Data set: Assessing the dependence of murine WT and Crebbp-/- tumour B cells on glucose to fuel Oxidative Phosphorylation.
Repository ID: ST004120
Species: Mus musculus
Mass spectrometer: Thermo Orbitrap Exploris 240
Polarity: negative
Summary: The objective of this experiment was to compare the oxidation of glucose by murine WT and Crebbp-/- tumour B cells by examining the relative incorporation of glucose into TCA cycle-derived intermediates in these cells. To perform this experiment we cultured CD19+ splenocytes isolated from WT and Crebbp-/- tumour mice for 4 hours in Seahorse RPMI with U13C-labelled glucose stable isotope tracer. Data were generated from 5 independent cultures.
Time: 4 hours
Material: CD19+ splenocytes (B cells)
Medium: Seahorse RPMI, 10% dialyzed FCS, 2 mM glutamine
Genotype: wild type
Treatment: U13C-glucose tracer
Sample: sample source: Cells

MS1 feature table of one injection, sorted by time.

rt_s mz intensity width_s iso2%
537 453.021 3.6e4 9 -
537 184.968 3.3e4 26 -
537 193.014 3.3e4 39 -
537 264.037 3.2e4 23 -
538 166.051 3.2e4 37 -
539 431.039 2.2e5 17 -
539 637.110 3.6e4 10 -
540 101.024 5.2e5 11 -
540 78.959 4.3e5 4 -
540 267.958 8.5e4 8 -
540 185.076 6.9e4 9 -
540 170.102 4.4e4 32 -
540 160.025 3.9e4 9 -
540 279.964 3.4e4 6 -
540 391.030 3.2e4 5 -
541 73.030 4.7e5 14 -
541 361.007 8.6e4 7 -
541 235.962 8.2e4 9 -
541 351.037 7.1e4 9 -
541 253.050 6.0e4 7 -
541 589.023 5.7e4 7 -
541 301.934 3.8e4 7 -
541 219.984 3.7e4 8 -
541 257.982 3.7e4 8 -
541 94.993 3.4e4 116 -
541 584.170 3.1e4 8 -
542 201.986 1.8e5 9 -
542 329.055 1.7e5 9 -
542 373.081 7.1e4 9 -
542 180.004 5.7e4 7 -
542 321.963 4.6e4 7 -
542 103.004 4.5e4 29 -
542 342.057 3.5e4 5 -
542 217.960 3.3e4 6 -
542 286.010 3.2e4 5 -
542 380.952 3.1e4 5 -
543 161.994 2.2e5 8 -
543 655.120 7.8e4 6 -
543 320.075 7.8e4 6 -
543 346.977 6.4e4 7 -
543 536.083 6.2e4 7 -
543 459.997 5.8e4 5 -
543 562.188 4.6e4 7 -
543 223.994 4.5e4 6 -
543 485.988 4.1e4 4 -
543 347.040 4.0e4 8 -
543 543.992 3.3e4 4 -
544 444.032 3.5e5 6 -
544 340.998 2.4e5 6 -
544 514.101 1.8e5 7 -
544 313.977 1.5e5 7 -
544 466.014 1.5e5 6 -
544 492.119 1.2e5 7 -
544 373.944 1.2e5 6 -
544 422.050 1.1e5 5 -
544 318.978 1.1e5 7 -
544 195.969 1.0e5 8 -
544 585.051 9.9e4 5 -
544 324.995 9.8e4 6 -
544 380.990 7.3e4 6 -
544 607.033 7.2e4 5 -
544 633.138 6.7e4 5 -
544 296.966 6.6e4 6 -
544 340.960 6.4e4 6 -
544 179.992 6.2e4 9 -
544 297.963 6.0e4 5 -
544 239.971 5.6e4 9 -
544 318.987 5.4e4 5 -
544 704.088 5.1e4 5 -
544 399.940 4.9e4 7 -
544 563.069 4.8e4 5 -
544 503.999 4.7e4 10 -
544 487.996 4.5e4 4 -
544 464.006 4.3e4 4 -
544 177.040 4.3e4 12 -
544 402.972 4.0e4 6 -
544 164.035 4.0e4 36 -
544 429.077 3.8e4 7 -
544 324.982 3.7e4 6 -
544 466.002 3.6e4 11 -
544 444.971 3.5e4 5 -
545 391.954 1.5e5 6 -
545 355.933 8.2e4 6 -
545 281.953 7.5e4 7 -
545 263.942 4.6e4 7 -
545 241.960 3.7e4 7 -
545 118.918 3.4e4 49 -
546 174.947 2.6e5 3 -
546 400.990 2.1e5 4 -
546 192.911 1.9e5 4 -
546 273.883 1.7e5 5 -
546 350.860 1.5e5 5 -
546 239.937 1.1e5 3 -
546 196.903 9.2e4 4 -
546 422.972 6.8e4 4 -
546 542.009 6.4e4 4 -
546 196.905 5.4e4 11 -
546 379.008 4.8e4 4 -
546 612.078 3.6e4 5 -
546 133.014 3.6e4 24 -
547 259.971 4.1e5 5 -
547 297.955 2.5e5 4 -
547 333.059 1.2e5 5 -
547 219.978 1.2e5 7 -
547 449.076 1.0e5 4 -
547 471.058 7.8e4 4 -
547 238.910 6.8e4 4 -
547 275.936 5.5e4 11 -
547 204.051 3.8e4 7 -
548 357.947 2.8e5 4 -
548 197.895 2.7e5 6 -
548 455.924 2.2e5 3 -
548 394.846 2.1e5 3 -
548 198.918 1.9e5 15 -
548 335.966 1.8e5 5 -
548 672.939 1.5e5 5 -
548 525.993 6.3e4 5 -
548 256.910 4.7e4 6 -
548 432.042 4.5e4 15 -
549 91.022 4.8e5 46 -
549 433.942 3.4e5 6 -
549 96.960 2.4e5 4 -
549 651.878 1.8e5 5 -
549 555.865 1.7e5 5 -
549 96.967 1.4e5 6 -
549 553.901 1.3e5 4 -
549 749.856 1.3e5 6 -
549 653.842 1.2e5 5 -
549 523.999 1.2e5 4 -
549 770.916 9.1e4 3 -
549 136.991 9.0e4 219 -
549 194.939 8.4e4 13 -
549 83.025 8.0e4 5 -
549 288.997 5.2e4 9 -
549 216.916 3.9e4 6 -
550 531.919 5.3e5 6 -
550 629.896 3.6e5 8 -
550 186.104 3.2e5 47 -
550 827.293 8.3e4 4 -
550 847.832 7.8e4 4 -
550 751.818 7.3e4 5 -
550 729.317 4.9e4 6 -
550 182.997 4.4e4 26 -
551 727.873 2.1e5 9 -
551 825.850 1.2e5 6 -
551 165.058 1.0e5 26 -
551 776.861 5.6e4 4 -
551 717.343 5.6e4 12 -
551 126.965 3.2e4 6 -
552 722.777 1.0e5 23 -
552 415.845 1.0e5 19 -
552 755.341 9.6e4 5 -
552 766.332 9.0e4 4 -
552 588.858 8.8e4 8 -
552 397.890 6.3e4 5 -
552 286.011 5.1e4 26 -
552 132.946 4.4e4 11 -
552 853.317 3.8e4 7 -
553 294.928 4.2e5 15 -
553 178.884 3.6e5 4 -
553 791.321 2.7e5 7 -
553 496.863 2.2e5 13 -
553 398.886 2.0e5 13 -
553 840.310 1.7e5 7 -
553 880.785 1.7e5 8 -
553 74.025 1.4e5 6 -
553 793.799 1.2e5 7 -
553 804.329 1.0e5 5 -
553 198.899 6.9e4 8 -
553 73.231 6.5e4 6 -
553 102.038 5.9e4 24 -
553 226.929 5.5e4 12 -
553 538.819 5.5e4 26 -
553 92.022 5.0e4 14 -
553 594.840 4.3e4 8 -
553 790.276 4.3e4 6 -
553 187.098 3.2e4 8 -
553 212.093 3.2e4 62 -
553 782.808 4.0e5 8 -
553 194.942 2.3e5 6 -
553 298.858 2.2e5 14 -
553 316.869 2.1e5 12 -
553 806.753 1.9e5 13 -
553 742.333 1.7e5 6 -
553 490.881 1.0e5 12 -
553 889.298 8.8e4 6 -
553 634.746 6.0e4 6 -
553 165.021 5.8e4 17 -
553 852.283 5.5e4 6 -
553 803.294 5.1e4 7 -
553 505.015 4.5e4 39 -
553 163.015 4.0e4 111 -
553 224.028 3.9e4 289 -
553 226.007 3.7e4 35 -
553 202.932 3.2e4 7 -
553 76.093 3.2e4 6 -
554 196.951 4.6e5 16 -
554 182.964 3.7e5 16 -
554 708.776 1.2e5 14 -
554 165.058 1.2e5 19 -
554 732.722 1.2e5 12 -
554 416.843 7.9e4 17 -
554 842.787 7.4e4 10 -
554 608.824 5.3e4 7 -
554 495.867 5.0e4 12 -
554 767.314 4.6e4 9 -
554 816.302 4.3e4 7 -
554 194.959 3.9e4 6 -
554 342.998 3.5e4 68 -
554 105.019 3.2e4 8 -
554 74.033 3.1e4 33 -
555 804.791 1.6e5 17 -
555 612.804 1.1e5 17 -
555 790.375 6.5e4 15 -
555 839.363 6.3e4 9 -
555 166.066 5.9e4 24 -
555 73.231 5.6e4 4 -
555 176.943 5.4e4 9 -
555 292.937 4.7e4 13 -
555 512.863 4.7e4 20 -
555 817.744 4.3e4 16 -
555 127.051 4.2e4 64 -
555 72.993 3.6e4 10 -
555 90.042 3.4e4 29 -
555 677.781 3.3e4 7 -
556 194.953 1.7e5 18 -
556 293.928 7.9e4 12 -
556 416.850 5.5e4 16 -
556 211.010 5.3e4 42 -
556 297.244 5.3e4 32 -
556 741.387 5.0e4 5 -
556 756.783 4.8e4 11 -
556 821.887 3.9e4 10 -
556 670.780 3.4e4 7 -
557 91.022 5.5e5 8 -
557 170.997 5.2e5 6 -
557 608.836 4.8e5 24 -
557 514.827 1.4e5 17 -
557 797.942 8.8e4 21 -
557 234.968 3.2e4 44 -
558 706.814 2.8e5 20 -
558 611.799 1.4e5 18 -
558 699.965 1.2e5 23 -
558 750.733 6.8e4 26 -
558 820.756 5.4e4 19 -
558 653.758 3.6e4 13 -
558 829.717 3.5e4 15 -
559 414.886 6.6e4 31 -
559 768.756 5.8e4 19 -
559 755.801 5.5e4 16 -
559 726.769 4.6e4 19 -
559 198.992 4.2e4 69 -
559 316.910 4.0e4 53 -
559 124.122 3.8e4 48 -
559 170.046 3.1e4 13 -
560 624.800 2.3e5 28 -
560 230.991 9.0e4 12 -
560 826.772 5.7e4 26 -
560 602.992 5.5e4 20 -
560 816.762 5.1e4 24 -
560 805.772 4.8e4 14 -
560 526.834 4.7e4 23 -
560 763.786 4.3e4 13 -
560 116.007 3.6e4 12 -
561 98.025 4.2e5 349 -
561 652.756 1.6e5 22 -
561 681.770 6.5e4 16 -
561 628.792 5.4e4 27 -
561 328.983 3.6e4 28 -
562 73.030 4.6e5 7 -
562 96.972 3.0e5 15 -
562 74.025 1.5e5 301 -
562 828.735 1.1e5 15 -
562 330.879 7.3e4 42 -
562 731.741 6.2e4 6 -
562 669.797 5.8e4 23 -
562 666.757 5.1e4 32 -
562 620.808 4.5e4 19 -
562 610.841 3.7e4 15 -
562 530.815 3.3e4 22 -
562 636.796 3.1e4 18 -
563 445.053 1.8e5 7 -
563 718.786 9.5e4 8 -
563 436.828 8.3e4 46 -
563 767.774 6.7e4 18 -
563 677.780 5.6e4 7 -
563 554.779 4.7e4 21 -
563 780.729 4.2e4 14 -
564 504.011 5.1e5 45 -
564 136.024 4.8e4 9 -
564 238.977 4.0e4 7 -
564 850.717 3.7e4 20 -
565 601.988 4.4e5 33 -
565 510.847 1.7e5 34 -
565 728.796 1.2e5 24 -
565 819.925 7.8e4 29 -
565 579.803 5.5e4 13 -
565 719.767 4.9e4 22 -
565 155.045 3.6e4 19 -
565 775.758 3.1e4 9 -
566 632.782 2.8e5 33 -
566 730.759 1.7e5 21 -
566 412.870 1.6e5 47 -
566 526.823 1.5e5 40 -
566 572.790 9.7e4 31 -
566 779.747 6.1e4 17 -
566 629.135 4.6e4 8 -
566 842.737 3.9e4 20 -
566 772.715 3.3e4 16 -
566 593.781 3.3e4 11 -
566 73.030 4.9e5 15 -
566 296.895 5.4e4 51 -
566 741.749 3.3e4 9 -
566 692.761 3.2e4 7 -
567 534.805 3.4e5 35 -
567 630.819 1.7e5 29 -
567 458.853 1.1e5 28 -
567 752.741 5.4e4 25 -
567 843.869 4.6e4 26 -
567 140.035 4.3e4 77 -
567 568.780 3.7e4 42 -
568 135.030 4.9e5 6 -
568 432.856 2.5e5 34 -
568 304.991 7.5e4 11 -
568 654.764 5.2e4 27 -
568 583.793 3.7e4 27 -
568 307.007 3.2e4 43 -
568 688.772 3.1e4 13 -
569 335.879 8.5e4 41 -
569 83.025 8.2e4 5 -
569 518.820 5.0e4 31 -
569 612.804 4.3e4 8 -
569 729.776 4.1e4 22 -
569 254.103 3.5e4 7 -
569 229.072 3.1e4 7 -
570 207.015 5.9e5 10 -
570 428.856 9.7e4 36 -
570 737.761 3.8e4 10 -
570 668.815 3.4e4 8 -
571 474.813 1.3e5 27 -
571 744.760 5.2e4 28 -
571 552.803 4.2e4 33 -
571 304.982 4.1e4 13 -
571 598.786 3.6e4 23 -
572 152.986 6.6e4 8 -
572 646.782 6.6e4 17 -
573 406.034 3.1e5 64 -
573 194.953 6.2e4 25 -
573 378.886 5.7e4 38 -
573 745.892 4.9e4 39 -
573 680.787 4.5e4 25 -
573 426.914 4.0e4 11 -
573 201.123 3.3e4 76 -
573 639.782 3.2e4 20 -
573 328.937 3.2e4 9 -
574 428.847 1.5e5 44 -
574 631.800 5.0e4 23 -
574 841.906 3.9e4 34 -
574 674.738 3.4e4 15 -
574 414.858 3.3e4 25 -
574 299.044 3.2e4 183 -
575 576.085 3.3e5 8 -
575 721.948 1.1e5 35 -
575 165.058 9.8e4 11 -
575 723.910 5.9e4 41 -
575 492.823 4.5e4 24 -
575 669.045 3.6e4 7 -
575 225.044 3.3e4 20 -
576 197.895 4.4e5 6 -
576 178.884 3.3e5 6 -
576 532.841 2.4e5 40 -
576 194.900 1.7e5 6 -
576 568.058 1.3e5 8 -
576 198.893 1.1e5 5 -
576 570.064 9.2e4 9 -
576 575.081 6.4e4 7 -
576 565.048 3.7e4 6 -
576 72.993 3.5e4 239 -
576 113.061 3.4e4 114 -
577 198.918 3.0e5 61 -
577 652.801 4.5e4 30 -
578 454.838 2.2e5 39 -
578 330.870 1.3e5 59 -
578 236.984 1.1e5 41 -
578 481.050 6.1e4 8 -
578 548.805 6.0e4 33 -
578 195.992 3.7e4 7 -
578 437.177 3.6e4 54 -
579 352.890 1.8e5 35 -
579 623.970 1.5e5 41 -
579 409.145 6.9e4 37 -
579 532.829 6.3e4 36 -
579 232.902 4.8e4 61 -
580 314.893 8.5e4 40 -
580 643.944 5.2e4 40 -
580 434.864 2.0e5 53 -
580 309.061 6.9e4 123 -
580 423.161 6.4e4 46 -
580 545.968 5.8e4 35 -
580 166.016 3.2e4 103 -
